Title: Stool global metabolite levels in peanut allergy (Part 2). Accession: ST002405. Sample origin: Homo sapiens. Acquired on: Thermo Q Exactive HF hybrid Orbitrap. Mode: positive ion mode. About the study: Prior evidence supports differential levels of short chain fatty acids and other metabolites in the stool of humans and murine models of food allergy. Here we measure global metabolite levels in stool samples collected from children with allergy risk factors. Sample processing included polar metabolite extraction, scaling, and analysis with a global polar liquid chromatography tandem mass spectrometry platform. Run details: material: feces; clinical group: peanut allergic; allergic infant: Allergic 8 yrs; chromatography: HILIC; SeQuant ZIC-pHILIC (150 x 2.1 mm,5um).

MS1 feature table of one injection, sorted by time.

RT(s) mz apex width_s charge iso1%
544 295.127 2.0e5 31 - -
544 221.114 1.9e5 10 - -
544 325.159 1.7e5 8 - -
546 339.193 3.7e5 16 - -
546 334.151 3.6e5 23 - -
546 300.342 3.5e5 11 - -
546 312.180 2.9e5 19 - -
546 118.392 2.6e5 16 - -
546 172.108 2.2e5 14 - -
546 208.081 2.2e5 14 - -
546 334.188 1.9e5 13 - -
546 317.171 1.5e5 16 - -
546 130.141 1.5e5 14 - -
547 256.119 7.7e5 16 - -
547 274.091 4.2e5 16 - -
547 150.059 4.0e5 11 - -
547 117.782 3.9e5 8 3 30
547 339.190 3.9e5 16 - -
547 118.392 3.4e5 13 - -
547 315.193 3.2e5 13 - -
547 343.188 2.8e5 24 - -
547 89.108 2.8e5 25 - -
547 187.108 2.7e5 14 - -
547 77.092 2.6e5 16 - -
547 86.097 2.5e5 16 - -
547 347.179 2.3e5 11 - -
547 117.806 2.2e5 13 - -
547 118.368 2.0e5 14 - -
547 325.162 1.8e5 6 - -
547 240.085 1.7e5 10 - -
547 84.045 1.6e5 13 - -
547 155.082 1.4e5 21 - -
549 283.166 7.7e5 17 - -
549 335.183 6.9e5 8 - -
549 159.113 6.6e5 16 - -
549 186.076 5.6e5 8 - -
549 118.133 3.7e5 14 - -
549 272.123 3.4e5 19 - -
549 224.054 3.0e5 16 - -
549 162.055 2.6e5 14 - -
